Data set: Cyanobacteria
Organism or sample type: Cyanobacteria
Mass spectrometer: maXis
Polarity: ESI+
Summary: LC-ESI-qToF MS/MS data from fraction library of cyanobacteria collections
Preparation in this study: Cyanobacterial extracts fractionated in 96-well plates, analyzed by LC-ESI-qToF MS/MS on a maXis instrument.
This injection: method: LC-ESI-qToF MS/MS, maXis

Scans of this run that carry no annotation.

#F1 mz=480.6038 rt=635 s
strong (>30%): 80.9949 133.0880 195.0987 226.9431 255.2975 311.1655 313.0109 315.1514 322.8596 368.8026 441.2983 450.2320 476.2851 478.5067
medium (5-30%): 442.2888

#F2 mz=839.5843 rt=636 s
strong (>30%): 771.4999 772.5074
medium (5-30%): 158.9642 226.9503 300.0720 491.2639 493.2800 494.2861 519.2968 521.3130 522.3129 563.4993 566.8892 702.8644 769.4894 770.8499 773.5071 793.4910

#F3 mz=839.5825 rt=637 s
strong (>30%): 226.9486 771.5022 772.5065
medium (5-30%): 227.9554 362.9254 430.9121 491.2642 498.9025 521.3027 543.2963 566.8899 702.8615 769.4701 773.5106 793.5017 794.4857 837.5719 837.5955

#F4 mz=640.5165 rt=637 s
strong (>30%): 136.1125 146.1212 244.0995 255.1172 313.0402 321.2645 353.3146 354.3401 371.1665 558.5162 569.3149 570.4487 611.4299 637.3000 638.4329 638.4850 638.5815 640.5249

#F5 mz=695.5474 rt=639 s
strong (>30%): 255.0321 284.2914 287.2311 332.1988 418.3037 420.9123 430.9153 441.2407 494.1435 495.2859 531.2253 630.5126 652.5414 687.8285 691.5438 692.4071 693.4291 693.4641

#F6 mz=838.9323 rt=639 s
strong (>30%): 226.9503 280.2278 362.9282 771.5085 772.5029
medium (5-30%): 178.1851 227.9583 299.0773 430.9112 491.2538 498.9071 519.2868 566.8807 702.8643 757.8616 770.8566 773.5139 824.5011

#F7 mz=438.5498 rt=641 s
strong (>30%): 143.9627 201.0424 254.8924 286.3252 327.8868 356.6826 360.2616 368.9889 369.1724 371.1548 407.1919 436.3896 436.4811

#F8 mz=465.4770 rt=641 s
strong (>30%): 158.9654 165.0861 220.9333 226.9518 319.0125 324.3227 324.7349 336.9309 408.2248 424.3166 450.4553 463.2954 463.4137
medium (5-30%): 159.9672 328.8787 361.1915 386.1938 463.7705

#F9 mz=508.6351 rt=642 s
strong (>30%): 181.0469 211.1366 226.9513 283.2663 289.1369 336.3395 371.1694 378.0414 385.7873 424.1744 439.1563 474.3153 492.5536 505.3270 505.4236 506.3339 506.4250 506.5593

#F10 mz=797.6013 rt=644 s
strong (>30%): 335.2567 519.2908 520.3000 528.2818 563.5238 661.4345 716.5775 795.4987
medium (5-30%): 158.9675 226.9492 266.1621 322.8696 529.0599 597.5327 684.5051 717.5908 788.8717 794.5840

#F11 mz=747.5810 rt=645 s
strong (>30%): 200.9535 217.1200 226.9515 247.1256 282.2794 472.8922 493.2742 495.2904 496.3009 709.3714 710.3836 711.3762 725.3646 744.5028 744.8280 745.4839 745.8312 745.8824

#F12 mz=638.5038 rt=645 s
strong (>30%): 430.9051 570.4504 571.4527
medium (5-30%): 153.1485 185.1339 226.9516 239.1952 243.1783 296.2996 336.9311 362.9232 380.2888 422.4825 494.2731 556.4822 611.2489 615.7239 636.7234

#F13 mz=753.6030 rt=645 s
strong (>30%): 226.9495 343.3235 376.2858 509.3666 523.6048 570.4485 592.4861 620.4865 621.5076 656.5037 689.5746 706.5707 709.3813 710.3905 711.3727 712.3837 750.5389 751.5192

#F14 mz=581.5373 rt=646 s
strong (>30%): 116.0905 150.9473 162.0904 345.1390 442.3032 578.4839 578.6707 579.4832
medium (5-30%): 142.9355 153.0374 184.8899 220.1292 269.3065 278.2581 282.3136 330.2471 379.9180 515.3498

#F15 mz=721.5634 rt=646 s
strong (>30%): 467.2610 495.2960 718.8160
medium (5-30%): 181.0573 220.2119 468.2646 494.5552 496.2970 520.4485 522.9300 581.4808 582.4747 583.4853 640.9338 711.0084 719.4890 719.5831 719.8165

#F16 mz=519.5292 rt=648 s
strong (>30%): 270.3119 516.3543
medium (5-30%): 249.9065 335.3751 354.7110 355.9262 356.0388 372.6503 378.7594 425.3378 436.6830 466.6995 500.8214 500.9906 515.3572 516.8444 517.3751 517.5497

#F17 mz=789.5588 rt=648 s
strong (>30%): 721.4835 722.4887
medium (5-30%): 226.9523 461.1922 467.2589 468.2801 495.2878 496.2860 529.3682 563.5233 567.4031 632.4368 723.4984 743.4513 743.5055 786.6726 787.4294 787.5689

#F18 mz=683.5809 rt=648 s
strong (>30%): 579.4549 580.4621
medium (5-30%): 107.0853 158.9599 159.0577 226.9510 233.2063 409.2256 481.2194 508.5994 514.2827 544.5388 546.4476 547.4477 547.8528 630.8815 680.5914 681.4907

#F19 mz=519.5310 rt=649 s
strong (>30%): 216.9132 262.2049 270.3145 280.2702 282.2773 368.8109 380.9110 425.3560 437.9555 466.2130 488.3288 506.4487 511.6049 516.3665 516.6716 517.2083 517.3649 517.4525

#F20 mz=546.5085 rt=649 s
strong (>30%): 94.0731 271.1008 274.1892 277.0068 281.2753 334.2895 361.1588 385.1361 423.4206 433.4657 461.4221 485.3566 508.3741 512.3207 530.4590 543.2369 544.3949 544.5081

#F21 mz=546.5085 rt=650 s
strong (>30%): 93.0667 118.9288 145.0986 177.1266 215.9011 235.0974 281.1895 295.8224 312.2560 379.3333 409.0800 463.4774 509.8079 530.4654 532.4498 532.7208 543.5911 544.5445

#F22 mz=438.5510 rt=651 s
strong (>30%): 186.2235 217.0052 282.8340 283.9092 285.2989 301.2144 315.1076 368.8968 371.1625 372.1663 373.1626 407.0791 412.7392 414.0864 422.4352 423.4474 436.3784 436.4807

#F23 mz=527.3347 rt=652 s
strong (>30%): 181.0234 226.9530 506.4577 524.6043
medium (5-30%): 163.1485 184.8892 225.8160 264.2654 282.2811 282.3223 320.8617 321.8650 424.3301 458.4417 524.3566 524.5093 525.2866 525.4858

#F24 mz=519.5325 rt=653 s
strong (>30%): 517.4577
medium (5-30%): 226.9521 270.3118 517.3691 517.5395

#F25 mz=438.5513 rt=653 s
strong (>30%): 55.9313 184.8887 186.2197 195.1210 212.2292 214.2544 215.2560 242.2896 284.2897 300.8594 353.2237 371.1606 371.2140 391.8892 405.4161 422.4377 422.9575 436.5028

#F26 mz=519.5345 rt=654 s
strong (>30%): 517.4589
medium (5-30%): 270.3150

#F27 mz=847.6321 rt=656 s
strong (>30%): 543.2932 545.3073 546.3096
medium (5-30%): 145.1022 176.1204 183.0691 187.1474 226.8884 244.0854 294.9397 305.1664 439.1409 494.5689 528.8292 544.2977 634.8813 763.5676 845.5950

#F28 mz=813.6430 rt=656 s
strong (>30%): 179.8900 226.9479 313.2722 362.9268 495.2896 497.3040 535.2086 681.4162 682.4166 683.4235 684.4865 747.5026 748.5107 753.5328 810.5284 811.4822 811.5400
medium (5-30%): 680.4633

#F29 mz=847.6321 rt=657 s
strong (>30%): 226.9494 430.9115 543.2910 544.2981 545.3056 546.3075 547.3074 832.4886 834.4811 843.5502 845.5640 846.0728 847.6232
medium (5-30%): 135.1130 161.1327 494.5646 534.4633 845.0516

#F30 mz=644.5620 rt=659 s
strong (>30%): 142.9402 150.0668 179.0047 180.0644 216.1066 226.9498 237.0885 359.2531 371.1621 446.3243 464.9047 507.1413 574.5173 575.5273 640.4478 640.9480 641.4475 642.4623

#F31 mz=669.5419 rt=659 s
strong (>30%): 158.9613 226.9549 227.1488 265.1432 283.2658 362.9248 391.2104 430.9064 460.8636 498.8940 512.8218 599.5348 602.4594 640.4771 666.4095 667.4070 667.5109 667.5836

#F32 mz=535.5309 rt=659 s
strong (>30%): 226.9479 245.1181 278.2847 284.2890 438.4981 438.8816 439.3543 440.3542 455.4971 503.4745 517.3829 532.3460 532.4023 532.4846 532.9222 533.4852 533.6160 533.8394

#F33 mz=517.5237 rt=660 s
strong (>30%): 226.9498 329.2263 356.8228 365.9804 384.9364 394.8172 417.0038 430.2436 447.7904 447.9083 448.4180 466.7060 473.4510 479.0416 512.1886 514.5493 515.3541 515.6544

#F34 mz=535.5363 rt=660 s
strong (>30%): 200.8667 264.2632 283.2410 311.2500 317.9094 371.1756 437.8379 471.7902 520.5351 531.9370 532.3502 532.5567 532.8506 533.4141 533.4471 533.4820 533.8164 533.8524

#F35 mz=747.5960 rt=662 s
strong (>30%): 335.2573 469.2764 471.3121 474.3147 493.2760 494.5665 495.2955 495.5714 519.2902 521.4535 571.5497 679.4636 709.3900 725.3287 744.8325 745.4285
medium (5-30%): 200.9500 745.8355

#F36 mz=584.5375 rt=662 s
strong (>30%): 521.4534 582.3998
medium (5-30%): 211.0342 244.1550 273.0995 283.3235 303.1971 332.3345 447.9163 449.1552 492.5572 517.4645 518.4621 541.2874 580.8201 582.5526 582.6266 582.8972

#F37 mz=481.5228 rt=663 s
strong (>30%): 113.1317 127.1447 226.9479 228.2641 232.2192 256.2626 256.3095 257.2628 275.1845 338.8367 359.3673 399.3959 436.4349 436.9879 442.3018 445.4513 446.4430 476.4832

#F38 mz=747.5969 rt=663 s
strong (>30%): 249.1530 470.2820 493.2585 493.2867 494.5691 495.2874 495.5703 521.4539 522.4650 533.3363 679.4537 709.3824 710.3963 732.8708 743.5014 744.8262 745.5540 745.6463

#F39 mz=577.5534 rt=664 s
strong (>30%): 101.0216 142.9350 181.0403 266.2764 322.2729 371.1587 476.4220 508.1514 542.8209 544.5422 550.6137 557.4797 574.4709 574.5147 575.3487 575.4086 575.5149 575.6135

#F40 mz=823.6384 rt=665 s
strong (>30%): 162.0949 163.0818 185.0378 226.9515 271.1002 325.0722 374.7868 521.3046 521.4509 522.3066 543.2930 544.2915 545.3115 546.3137 552.4174 622.4832 821.5159 821.5833

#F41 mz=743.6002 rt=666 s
strong (>30%): 158.9646 191.0324 226.9535 285.2450 290.9882 291.2937 311.2535 313.2727 469.2863 493.2771 608.5313 631.3638 660.4238 675.4133 680.4685 741.5789 741.5965 742.0032

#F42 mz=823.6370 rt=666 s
strong (>30%): 158.9630 226.9472 294.9388 428.1449 494.5551 502.8732 521.3074 522.4589 543.2896 544.2839 546.3012 572.4423 578.7740 662.4994 675.3907 677.4344 787.0683 821.5808

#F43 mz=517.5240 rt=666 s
strong (>30%): 169.1417 216.9158 226.9523 243.9473 361.1768 371.8271 459.2645 512.8997 515.3519 515.4382
medium (5-30%): 311.9388 351.1881 381.1584 439.7546 445.3762 484.4607 485.7799 509.7052

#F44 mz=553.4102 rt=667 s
strong (>30%): 497.2781 498.2801
medium (5-30%): 184.8868 264.2668 280.1619 288.1241 322.2523 441.2112 442.2263 500.3123 518.3372 550.4424 550.4830 550.6257 551.3685 551.4505 551.5182 551.6333

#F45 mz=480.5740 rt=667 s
strong (>30%): 107.9690 151.1502 228.2317 240.1486 256.2636 257.2608 477.1708 477.3360 478.7847
medium (5-30%): 204.8114 260.8085 299.2192 312.3258 318.3139 442.3002 466.4598 477.4169 478.4277

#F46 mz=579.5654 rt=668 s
strong (>30%): 577.4779
medium (5-30%): 109.0970 152.0542 168.1316 253.0585 257.8478 307.1128 326.3335 348.3158 440.1683 475.4056 480.5213 492.5466 520.3535 537.5827 576.5195 577.3884 577.8513

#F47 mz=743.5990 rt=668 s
strong (>30%): 142.9402 144.9382 145.1300 201.0726 261.1910 283.1606 285.2382 355.1747 491.2625 493.2792 494.5803 561.3450 647.4427 659.4294 677.2648 677.4277 679.4446 741.5293

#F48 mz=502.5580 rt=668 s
strong (>30%): 107.0427 163.1458 179.1742 184.8883 194.2250 227.9682 290.1813 320.8609 362.9355 388.8466 422.4033 435.3724 445.4414 446.4374 463.4487 464.4770 470.2633 500.5197

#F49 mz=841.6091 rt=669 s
strong (>30%): 773.5163 774.5184
medium (5-30%): 226.9492 362.9307 493.2730 494.2767 521.3051 561.2900 566.8903 702.8691 771.5107 775.5181 775.8335 839.5479
weak (<5%): 158.9698 177.0154 292.1075 294.9391

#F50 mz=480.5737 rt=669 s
strong (>30%): 256.2636
medium (5-30%): 100.0741 121.1024 158.1524 172.1700 215.0421 224.8503 229.1402 229.2396 240.2657 273.9981 284.2990 353.2648 431.2759 438.5208 441.3020 448.4516 466.4566

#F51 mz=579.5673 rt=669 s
strong (>30%): 577.4787
medium (5-30%): 105.0755 226.9497 240.9324 244.1582 282.3164 379.1105 479.5032 492.5487 500.7788 515.7612 537.6057 547.3702 576.5032 577.3459 577.3846 577.4196 577.8508

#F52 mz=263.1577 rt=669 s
strong (>30%): 261.1301 263.1606
medium (5-30%): 139.0888 229.1553 239.8372 243.1674 261.1036

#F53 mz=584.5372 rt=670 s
strong (>30%): 226.9516 233.1700 247.1587 247.8317 267.1711 355.8054 455.4571 505.4910 516.8470 519.3198 521.4479 541.5112 581.4736 582.4016 582.9083
medium (5-30%): 263.1663 298.9373 582.5008

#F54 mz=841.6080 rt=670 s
strong (>30%): 773.5203 774.5182
medium (5-30%): 142.0473 226.9523 241.0038 279.0808 430.9184 493.2808 566.8942 567.8961 664.0999 770.8525 775.5230 776.5517 796.5057 838.5815 838.6551 839.5914

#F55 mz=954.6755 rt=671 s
strong (>30%): 125.0941 226.9543 430.9129 438.5015 498.8911 521.4345 642.3839 644.3655 748.5137 823.5348 910.5208 911.5422 937.5720 954.6728
medium (5-30%): 294.9435 432.9402 517.2570 912.5394

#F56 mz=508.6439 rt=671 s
strong (>30%): 158.9672 205.1311 226.9505 254.2857 264.2622 270.9773 282.3217 306.8944 318.9969 363.1740 371.1625 441.1513 441.3311 458.9212 462.2050 469.7947 499.3656 506.5627

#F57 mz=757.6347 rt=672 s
strong (>30%): 144.0944 174.0976 226.9524 228.9603 242.9263 260.1286 275.2470 310.0481 326.3058 396.3064 521.4532 549.3244 673.4057 675.4275 677.4369 726.6988 755.3377 755.6030

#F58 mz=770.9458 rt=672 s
strong (>30%): 226.9515 309.2468 311.2510 491.2622 492.2622 493.2758 495.3017 498.9038 519.2924 521.3140 634.8734 767.5298
medium (5-30%): 158.9636 520.2927 522.3075 523.3300 767.5837 768.5366

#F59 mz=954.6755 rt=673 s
strong (>30%): 175.9504 226.9503 315.2299 379.8593 436.6818 480.5209 481.5233 494.5594 502.5043 594.2969 603.3046 643.3845 747.4818 750.5364 819.4343 823.5479 910.5341 951.7387

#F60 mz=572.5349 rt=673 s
strong (>30%): 149.0880 158.9594 221.0715 247.0368 334.2133 371.1628 502.9460 507.1382 540.8779 569.2399 569.4446 570.3263 570.3834 570.4224 570.5410 570.7141 570.9613 572.5344

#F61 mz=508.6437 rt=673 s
strong (>30%): 184.8925 254.2810 256.2531 270.3100 284.3106 330.3794 341.0391 378.3793 380.3868 437.8885 441.1673 452.9765 453.8111 471.3347 471.7841 475.7946 506.4265 506.5286

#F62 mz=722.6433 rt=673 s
strong (>30%): 142.9428 226.9566 381.2760 438.5007 469.2915 584.4592 621.4620 658.3594 659.4318 675.5219 685.4451 686.4404 718.6000 718.8073 719.5029 719.8234 720.4926 720.8299

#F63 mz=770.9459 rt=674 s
strong (>30%): 226.9511 430.9151 495.2927 519.2933 566.8821 634.8772
medium (5-30%): 277.1364 277.1775 362.9268 493.2731 496.2812 498.9034 499.8998 500.9221 519.4786 639.4639 759.8840 768.5531

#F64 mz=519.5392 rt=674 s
strong (>30%): 270.3170 517.4634
medium (5-30%): 194.1272 234.8624 242.2843 258.1070 278.2338 300.8914 343.1219 389.8163 409.7145 472.9386 481.3006 489.0581 500.6637 516.2625

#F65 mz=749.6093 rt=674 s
strong (>30%): 164.9209 226.9519 294.2906 338.2813 353.1792 401.3123 439.2676 491.2561 494.5608 632.5100 661.4208 678.4518 680.4490 708.3733 709.3788 710.3812 744.3591 747.5031

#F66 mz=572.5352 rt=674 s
strong (>30%): 140.0316 143.0807 173.1533 249.1804 253.8380 303.1526 371.1721 503.3787 530.4013 530.5113 540.4104 569.5096 570.0771 570.4034 570.4952 570.5543 570.7091 572.5435

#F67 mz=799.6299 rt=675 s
strong (>30%): 226.9459 305.1677 498.8957 519.2859 521.3077 522.3038 675.4110 717.4863 797.5177
medium (5-30%): 146.1122 237.2224 315.2792 335.2637 336.2715 548.3303 566.9174 685.8730 796.5878

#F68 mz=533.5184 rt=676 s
strong (>30%): 158.9725 165.0122 226.9492 227.9591 250.2598 267.8065 284.3391 375.3213 419.2638 447.4851 492.9398 497.8467 530.4698 530.8752 531.3666 531.4784 531.5268 531.8155

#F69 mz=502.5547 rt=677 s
strong (>30%): 225.0740 374.2325 500.5226
medium (5-30%): 90.9780 151.1490 158.9645 220.2189 226.9561 227.9509 233.0775 245.1531 320.8793 332.8274 446.4435 460.1733 463.2023 464.4815 481.4807

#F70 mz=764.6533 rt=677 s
strong (>30%): 120.0764 158.9608 226.9486 263.1313 264.1180 313.2744 323.0162 325.2803 354.8927 360.2581 362.9323 466.4047 476.3362 480.5205 522.5939 528.2306 565.4633 761.8583

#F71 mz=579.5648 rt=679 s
strong (>30%): 577.4775
medium (5-30%): 155.0364 175.0344 303.2241 311.2878 335.2240 371.1595 437.2921 447.9182 480.3225 480.5159 503.5833 513.0038 520.3579 539.3112 576.4974 577.3517 577.3939

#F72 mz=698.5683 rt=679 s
strong (>30%): 158.9648 226.9506 362.9266 430.9152 566.8860 661.4507
medium (5-30%): 301.7223 498.9022 520.4759 550.4984 566.9463 655.5946 659.4259 695.5327 695.9932 696.5063 696.5966 698.5695

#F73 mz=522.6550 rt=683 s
strong (>30%): 519.4734 520.4783
medium (5-30%): 270.3126 480.5121 481.5111 520.5844
weak (<5%): 268.2979 320.8704 520.3491

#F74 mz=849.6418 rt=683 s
strong (>30%): 545.3079
medium (5-30%): 159.1221 175.1118 191.1812 384.1461 479.3057 523.3281 524.3307 546.3116 547.3129 687.4877 688.4923 689.5245 834.4752 846.6354 847.6386 847.6840 848.0490
